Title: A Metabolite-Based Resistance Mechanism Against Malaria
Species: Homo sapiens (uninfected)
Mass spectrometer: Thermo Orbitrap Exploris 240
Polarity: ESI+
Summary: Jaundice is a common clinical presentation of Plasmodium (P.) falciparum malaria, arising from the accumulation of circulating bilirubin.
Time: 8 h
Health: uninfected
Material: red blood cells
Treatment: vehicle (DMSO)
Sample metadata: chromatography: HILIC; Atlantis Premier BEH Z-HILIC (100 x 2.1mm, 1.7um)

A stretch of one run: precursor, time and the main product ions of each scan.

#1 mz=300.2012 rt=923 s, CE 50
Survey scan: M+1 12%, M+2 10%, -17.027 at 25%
pico 56.5758 intens. 835
pico 61.7284 intens. 895
pico 63.6380 intens. 878
pico 105.9392 intens. 801
pico 210.5148 intens. 884
pico 270.4651 intens. 1000

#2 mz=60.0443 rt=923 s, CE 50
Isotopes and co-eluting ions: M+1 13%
pico 42.0338 intens. 16
pico 43.0178 intens. 373
pico 60.0443 intens. 1000

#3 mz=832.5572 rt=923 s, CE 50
pico 110.0714 intens. 1000
pico 120.0815 intens. 661
pico 136.0762 intens. 372
pico 201.9202 intens. 382
pico 207.8814 intens. 376
pico 414.4295 intens. 307

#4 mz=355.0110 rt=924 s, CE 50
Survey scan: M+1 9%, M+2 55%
pico 56.0492 intens. 469
pico 132.0657 intens. 958
pico 142.0739 intens. 495
pico 143.0819 intens. 555
pico 160.0614 intens. 1000
pico 201.0880 intens. 525
pico 247.0923 intens. 511
pico 260.3022 intens. 384
pico 265.0147 intens. 455
pico 275.7915 intens. 408
pico 294.9894 intens. 829
pico 309.0045 intens. 767
pico 337.7761 intens. 389
pico 355.0098 intens. 508

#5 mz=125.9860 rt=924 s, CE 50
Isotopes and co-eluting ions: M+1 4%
pico 41.1612 intens. 401
pico 43.8625 intens. 360
pico 47.1000 intens. 367
pico 51.1334 intens. 341
pico 55.1692 intens. 323
pico 56.8238 intens. 302
pico 71.2734 intens. 309
pico 79.7947 intens. 334
pico 80.5678 intens. 301
pico 107.0690 intens. 362
pico 108.0444 intens. 1000

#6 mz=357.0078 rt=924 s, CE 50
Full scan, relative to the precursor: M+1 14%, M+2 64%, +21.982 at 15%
pico 132.0653 intens. 585
pico 132.1204 intens. 517
pico 160.0612 intens. 628
pico 296.9891 intens. 513
pico 311.0037 intens. 557
pico 357.0071 intens. 1000

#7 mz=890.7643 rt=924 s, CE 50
pico 553.3077 intens. 866
pico 733.3796 intens. 1000

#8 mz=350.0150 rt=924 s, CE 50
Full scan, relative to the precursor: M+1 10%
pico 50.1713 intens. 876
pico 51.4845 intens. 775
pico 79.1810 intens. 1000
pico 87.7406 intens. 853
pico 288.0468 intens. 899

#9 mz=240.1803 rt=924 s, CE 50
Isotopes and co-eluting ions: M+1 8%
pico 101.0943 intens. 877
pico 132.2306 intens. 954
pico 228.4335 intens. 1000

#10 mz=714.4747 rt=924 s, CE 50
pico 472.3754 intens. 1000

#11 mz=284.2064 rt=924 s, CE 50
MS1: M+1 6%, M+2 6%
pico 55.6622 intens. 1000
pico 83.0671 intens. 842
pico 90.4010 intens. 876
pico 134.0874 intens. 885
pico 134.5478 intens. 741
pico 147.7715 intens. 965
pico 149.7245 intens. 924
pico 216.4961 intens. 880

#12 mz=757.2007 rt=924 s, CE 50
pico 84.0807 intens. 739
pico 108.8950 intens. 235
pico 110.0715 intens. 1000
pico 129.1028 intens. 290

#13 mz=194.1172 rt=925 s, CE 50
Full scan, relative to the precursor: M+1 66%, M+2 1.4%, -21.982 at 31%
pico 58.0652 intens. 285
pico 58.9638 intens. 73
pico 107.0495 intens. 315
pico 135.0440 intens. 1000
pico 194.1172 intens. 600

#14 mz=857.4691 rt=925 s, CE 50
pico 1559.8456 intens. 839
pico 1857.5035 intens. 773
pico 2818.0769 intens. 958
pico 3960.0232 intens. 924
pico 4494.7080 intens. 1000
pico 5409.8779 intens. 852

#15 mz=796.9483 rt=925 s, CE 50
pico 402.9065 intens. 962
pico 407.8225 intens. 1000

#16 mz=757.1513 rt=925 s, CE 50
pico 84.0808 intens. 576
pico 86.0963 intens. 303
pico 110.0714 intens. 1000
pico 129.1026 intens. 330
pico 509.4517 intens. 265
pico 588.3499 intens. 286
pico 744.9050 intens. 285

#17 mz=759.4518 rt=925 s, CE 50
pico 614.1431 intens. 1000

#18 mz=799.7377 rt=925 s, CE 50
pico 615.3329 intens. 1000

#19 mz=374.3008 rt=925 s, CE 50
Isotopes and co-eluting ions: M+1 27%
pico 54.2619 intens. 644
pico 55.5067 intens. 730
pico 71.1602 intens. 709
pico 91.6163 intens. 669
pico 97.1240 intens. 735
pico 124.8261 intens. 743
pico 197.4009 intens. 757
pico 228.4336 intens. 1000
pico 235.9538 intens. 909

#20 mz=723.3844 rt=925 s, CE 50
pico 84.0806 intens. 555
pico 86.0967 intens. 504
pico 110.0716 intens. 1000
pico 120.0807 intens. 374
pico 148.9184 intens. 388
pico 261.8252 intens. 311
pico 269.0817 intens. 363

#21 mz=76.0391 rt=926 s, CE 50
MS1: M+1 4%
pico 49.4859 intens. 491
pico 58.9328 intens. 440
pico 76.0394 intens. 1000

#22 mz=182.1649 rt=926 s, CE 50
pico 49.2159 intens. 580
pico 50.1936 intens. 605
pico 59.1338 intens. 621
pico 65.2560 intens. 550
pico 67.4657 intens. 593
pico 67.8385 intens. 541
pico 88.6938 intens. 486
pico 139.1227 intens. 1000

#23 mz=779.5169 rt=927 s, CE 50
pico 433.6037 intens. 954
pico 465.2418 intens. 948
pico 485.6153 intens. 855
pico 513.8980 intens. 913
pico 526.7010 intens. 887
pico 552.5898 intens. 832
pico 626.9614 intens. 887
pico 636.0442 intens. 1000
pico 646.7371 intens. 852
pico 661.4151 intens. 897
pico 697.5367 intens. 920
pico 719.6544 intens. 876
pico 751.4377 intens. 846
pico 761.9171 intens. 958

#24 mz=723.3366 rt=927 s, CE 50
pico 84.0809 intens. 746
pico 110.0715 intens. 1000
pico 476.4010 intens. 386
pico 545.6232 intens. 354

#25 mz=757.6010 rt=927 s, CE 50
pico 84.0808 intens. 773
pico 110.0716 intens. 1000
pico 129.1026 intens. 379
pico 302.3294 intens. 289
pico 467.0419 intens. 299
pico 670.7070 intens. 335

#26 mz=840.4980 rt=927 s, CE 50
pico 95.0789 intens. 205
pico 97.0900 intens. 221
pico 99.9929 intens. 221
pico 110.0715 intens. 1000
pico 144.1252 intens. 202
pico 460.0539 intens. 234

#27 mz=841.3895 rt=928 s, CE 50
pico 693.3820 intens. 1000
pico 768.4559 intens. 892

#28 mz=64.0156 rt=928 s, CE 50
pico 55.3271 intens. 1000

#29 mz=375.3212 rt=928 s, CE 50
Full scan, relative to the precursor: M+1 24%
pico 71.0104 intens. 820
pico 85.0250 intens. 901
pico 140.9030 intens. 827
pico 260.1754 intens. 815
pico 349.2867 intens. 1000

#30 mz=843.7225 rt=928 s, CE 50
pico 932.4522 intens. 806
pico 961.4837 intens. 777
pico 1123.5754 intens. 733
pico 3000.9585 intens. 1000

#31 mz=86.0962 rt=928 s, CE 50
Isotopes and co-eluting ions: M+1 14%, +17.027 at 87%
pico 49.1517 intens. 236
pico 86.0965 intens. 1000

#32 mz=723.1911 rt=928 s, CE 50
pico 84.0804 intens. 686
pico 86.0967 intens. 709
pico 110.0707 intens. 1000
pico 173.2252 intens. 487
pico 402.1649 intens. 505
pico 437.8633 intens. 490
pico 712.5782 intens. 509

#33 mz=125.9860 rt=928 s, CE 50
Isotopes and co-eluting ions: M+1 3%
pico 63.0485 intens. 315
pico 84.9597 intens. 392
pico 93.9978 intens. 310
pico 108.0447 intens. 1000

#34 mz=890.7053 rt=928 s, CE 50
pico 765.4188 intens. 945
pico 767.4453 intens. 1000

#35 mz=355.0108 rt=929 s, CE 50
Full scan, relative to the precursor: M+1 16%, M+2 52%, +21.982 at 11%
pico 205.0193 intens. 836
pico 231.9442 intens. 909
pico 294.9913 intens. 984
pico 355.0103 intens. 1000

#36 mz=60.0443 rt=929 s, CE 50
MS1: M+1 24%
pico 42.0338 intens. 19
pico 43.0178 intens. 346
pico 60.0443 intens. 1000

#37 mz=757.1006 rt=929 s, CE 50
pico 84.0807 intens. 624
pico 86.0959 intens. 501
pico 110.0710 intens. 1000
pico 120.0816 intens. 498
pico 129.1026 intens. 394
pico 445.3018 intens. 345
pico 497.5702 intens. 355

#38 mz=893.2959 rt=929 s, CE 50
pico 453.7964 intens. 886
pico 768.7892 intens. 1000

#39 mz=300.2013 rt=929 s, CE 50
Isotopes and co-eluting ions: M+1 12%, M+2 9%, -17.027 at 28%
pico 89.0594 intens. 1000
pico 97.8323 intens. 657
pico 197.5586 intens. 826
pico 228.4192 intens. 761

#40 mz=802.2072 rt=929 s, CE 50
pico 84.0808 intens. 521
pico 86.0965 intens. 807
pico 110.0713 intens. 1000
pico 655.2864 intens. 413

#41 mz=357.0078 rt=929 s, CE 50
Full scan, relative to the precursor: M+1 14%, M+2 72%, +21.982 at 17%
pico 52.0157 intens. 1000
pico 54.9245 intens. 763
pico 89.9111 intens. 726
pico 93.9779 intens. 773
pico 100.9835 intens. 664
pico 107.1168 intens. 758
pico 163.9738 intens. 797
pico 182.8761 intens. 644
pico 212.1189 intens. 812
pico 251.7274 intens. 658
pico 272.2787 intens. 682
pico 275.7348 intens. 647
pico 293.6933 intens. 805
pico 321.0438 intens. 729

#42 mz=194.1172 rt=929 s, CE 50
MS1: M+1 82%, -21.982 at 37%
pico 58.0650 intens. 385
pico 70.0815 intens. 80
pico 107.0492 intens. 330
pico 135.0439 intens. 1000
pico 194.1171 intens. 585

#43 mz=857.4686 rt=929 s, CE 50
pico 527.3015 intens. 1000

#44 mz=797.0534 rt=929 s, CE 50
pico 614.6566 intens. 970
pico 726.1613 intens. 1000

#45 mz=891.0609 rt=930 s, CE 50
pico 813.6845 intens. 1000

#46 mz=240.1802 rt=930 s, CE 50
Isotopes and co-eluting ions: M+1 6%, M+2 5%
pico 58.4181 intens. 821
pico 75.9621 intens. 979
pico 89.3066 intens. 776
pico 97.4926 intens. 885
pico 102.9096 intens. 834
pico 110.3236 intens. 868
pico 135.0188 intens. 1000

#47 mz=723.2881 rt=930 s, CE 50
pico 80.9716 intens. 364
pico 84.0808 intens. 923
pico 86.0964 intens. 664
pico 93.9243 intens. 328
pico 110.0711 intens. 1000
pico 155.8900 intens. 336
pico 280.1287 intens. 303
pico 508.7519 intens. 328

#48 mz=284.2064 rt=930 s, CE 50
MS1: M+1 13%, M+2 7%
pico 63.1254 intens. 783
pico 74.7300 intens. 871
pico 89.1649 intens. 850
pico 90.0936 intens. 855
pico 102.8031 intens. 1000
pico 144.4750 intens. 761
pico 256.5316 intens. 807

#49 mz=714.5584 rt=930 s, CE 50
pico 449.8188 intens. 1000

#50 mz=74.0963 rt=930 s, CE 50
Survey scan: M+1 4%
pico 46.0651 intens. 109
pico 74.0964 intens. 1000

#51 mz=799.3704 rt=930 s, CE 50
pico 803.4264 intens. 676
pico 3990.1218 intens. 1000

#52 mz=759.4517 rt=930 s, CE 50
pico 402.1499 intens. 1000
pico 422.3143 intens. 795

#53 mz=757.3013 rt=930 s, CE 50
pico 84.0807 intens. 695
pico 86.0963 intens. 646
pico 110.0709 intens. 1000
pico 120.0805 intens. 342

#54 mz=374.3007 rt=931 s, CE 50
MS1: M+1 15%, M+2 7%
pico 62.0903 intens. 892
pico 72.1055 intens. 1000
pico 172.1729 intens. 934
pico 209.2441 intens. 957

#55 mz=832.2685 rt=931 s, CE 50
pico 110.0712 intens. 1000
pico 117.0047 intens. 341
pico 120.0813 intens. 634
pico 198.0762 intens. 353

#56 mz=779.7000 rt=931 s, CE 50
pico 730.4831 intens. 1000

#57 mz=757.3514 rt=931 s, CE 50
pico 84.0809 intens. 714
pico 86.0966 intens. 742
pico 110.0715 intens. 1000
pico 120.0811 intens. 608
pico 120.1451 intens. 289
pico 129.1026 intens. 343
pico 487.3960 intens. 275

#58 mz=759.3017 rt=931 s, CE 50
pico 497.1972 intens. 1000
pico 512.1663 intens. 864

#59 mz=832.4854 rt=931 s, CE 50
pico 110.0713 intens. 1000
pico 120.0808 intens. 951
pico 129.1022 intens. 637
pico 190.0532 intens. 294
pico 429.2335 intens. 363
pico 791.1976 intens. 363

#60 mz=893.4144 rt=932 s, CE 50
pico 890.7110 intens. 1000

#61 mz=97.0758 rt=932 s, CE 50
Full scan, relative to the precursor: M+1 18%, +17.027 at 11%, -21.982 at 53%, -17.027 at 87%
pico 64.8069 intens. 111
pico 66.7309 intens. 111
pico 77.6274 intens. 111
pico 97.0760 intens. 1000

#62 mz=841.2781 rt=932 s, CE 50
pico 807.0085 intens. 1000

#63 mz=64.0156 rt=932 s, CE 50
pico 42.3910 intens. 1000
pico 43.3680 intens. 865
pico 48.5489 intens. 932

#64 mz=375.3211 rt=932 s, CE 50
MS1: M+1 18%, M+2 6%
pico 55.2471 intens. 973
pico 80.8567 intens. 992
pico 83.5076 intens. 959
pico 225.7821 intens. 1000

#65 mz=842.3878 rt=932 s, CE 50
pico 110.0714 intens. 1000
pico 113.7211 intens. 140
pico 120.0815 intens. 228
pico 141.2346 intens. 184
pico 181.4015 intens. 152
pico 304.8307 intens. 143

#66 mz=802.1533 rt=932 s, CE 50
pico 84.0805 intens. 534
pico 86.0966 intens. 428
pico 110.0714 intens. 1000
pico 120.0809 intens. 658
pico 129.1023 intens. 478
pico 192.0631 intens. 333
pico 474.3495 intens. 401

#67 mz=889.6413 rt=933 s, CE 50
pico 110.0715 intens. 1000
pico 131.9609 intens. 782
pico 167.6612 intens. 704
pico 207.6326 intens. 766
pico 469.4229 intens. 742

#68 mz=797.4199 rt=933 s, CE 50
pico 798.2449 intens. 682
pico 831.4099 intens. 824
pico 3122.8020 intens. 843
pico 5064.8286 intens. 1000

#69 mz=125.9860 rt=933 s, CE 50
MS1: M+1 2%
pico 46.7658 intens. 288
pico 52.3037 intens. 306
pico 55.7828 intens. 251
pico 84.9600 intens. 523
pico 108.0446 intens. 1000

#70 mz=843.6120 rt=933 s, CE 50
pico 401.7327 intens. 667
pico 841.4029 intens. 1000

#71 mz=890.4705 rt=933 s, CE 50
pico 785.3699 intens. 1000

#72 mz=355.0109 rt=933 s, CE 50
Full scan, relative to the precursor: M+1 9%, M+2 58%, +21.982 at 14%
pico 50.5919 intens. 624
pico 60.2978 intens. 648
pico 78.7731 intens. 833
pico 79.0525 intens. 696
pico 88.9277 intens. 586
pico 118.6101 intens. 672
pico 197.4576 intens. 750
pico 211.5176 intens. 722
pico 228.4202 intens. 1000

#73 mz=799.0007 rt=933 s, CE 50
pico 410.3266 intens. 842
pico 428.3934 intens. 856
pico 448.0451 intens. 955
pico 473.5005 intens. 909
pico 475.2546 intens. 815
pico 502.3456 intens. 889
pico 527.0391 intens. 865
pico 528.1006 intens. 787
pico 534.8505 intens. 835
pico 582.6557 intens. 927
pico 585.8394 intens. 831
pico 590.1495 intens. 1000
pico 645.8857 intens. 786
pico 719.2382 intens. 848

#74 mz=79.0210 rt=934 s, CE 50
pico 78.9936 intens. 186
pico 79.0161 intens. 174
pico 79.0211 intens. 1000

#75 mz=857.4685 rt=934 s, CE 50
pico 400.8288 intens. 820
pico 789.9695 intens. 931
pico 834.5023 intens. 1000

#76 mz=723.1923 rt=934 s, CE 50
pico 84.0804 intens. 749
pico 86.0962 intens. 671
pico 110.0713 intens. 1000
pico 129.1024 intens. 372
pico 198.8681 intens. 304
pico 231.1072 intens. 326
pico 297.6968 intens. 345
pico 484.4123 intens. 299
pico 561.2017 intens. 310

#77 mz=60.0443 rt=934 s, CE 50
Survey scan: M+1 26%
pico 42.0338 intens. 20
pico 43.0178 intens. 394
pico 60.0443 intens. 1000

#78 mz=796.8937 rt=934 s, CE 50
pico 968.1542 intens. 1000
pico 1166.3090 intens. 802

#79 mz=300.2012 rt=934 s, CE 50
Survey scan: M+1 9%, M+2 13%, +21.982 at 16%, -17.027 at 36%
pico 61.7400 intens. 832
pico 67.4233 intens. 825
pico 89.0454 intens. 800
pico 89.6431 intens. 894
pico 108.8675 intens. 1000
pico 118.7574 intens. 740

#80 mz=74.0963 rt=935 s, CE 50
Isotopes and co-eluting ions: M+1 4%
pico 46.0651 intens. 102
pico 74.0964 intens. 1000

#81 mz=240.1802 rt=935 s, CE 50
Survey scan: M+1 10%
pico 51.0705 intens. 940
pico 81.9217 intens. 1000
pico 103.0196 intens. 797
pico 195.0918 intens. 785

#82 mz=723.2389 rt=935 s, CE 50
pico 84.0808 intens. 638
pico 86.0966 intens. 647
pico 110.0714 intens. 1000
pico 120.0816 intens. 497
pico 173.8796 intens. 297
pico 182.1591 intens. 292
pico 294.8692 intens. 296
pico 352.8861 intens. 360
pico 433.2559 intens. 357

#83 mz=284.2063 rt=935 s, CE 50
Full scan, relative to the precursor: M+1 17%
pico 51.5472 intens. 886
pico 65.9897 intens. 912
pico 75.6339 intens. 959
pico 96.4717 intens. 946
pico 116.7834 intens. 855
pico 185.8229 intens. 1000

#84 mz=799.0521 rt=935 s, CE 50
pico 654.3637 intens. 1000

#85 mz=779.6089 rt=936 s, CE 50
pico 913.7054 intens. 950
pico 2820.1606 intens. 1000

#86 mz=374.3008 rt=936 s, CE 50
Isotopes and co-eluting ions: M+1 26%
pico 52.0732 intens. 988
pico 78.0090 intens. 1000
pico 127.8857 intens. 980
pico 309.0397 intens. 953

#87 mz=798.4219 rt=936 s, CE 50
pico 84.0807 intens. 825
pico 86.0964 intens. 495
pico 110.0715 intens. 1000
pico 120.0814 intens. 459
pico 129.1028 intens. 267
pico 323.7662 intens. 288
pico 611.1024 intens. 305
pico 670.4443 intens. 277

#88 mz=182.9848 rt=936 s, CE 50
pico 46.5449 intens. 813
pico 62.8926 intens. 880
pico 67.9087 intens. 1000
pico 116.4522 intens. 886
pico 132.6003 intens. 765

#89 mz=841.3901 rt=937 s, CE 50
pico 490.7189 intens. 703
pico 774.4382 intens. 1000

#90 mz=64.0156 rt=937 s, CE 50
pico 40.1737 intens. 1000

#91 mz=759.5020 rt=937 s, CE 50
pico 707.7083 intens. 1000
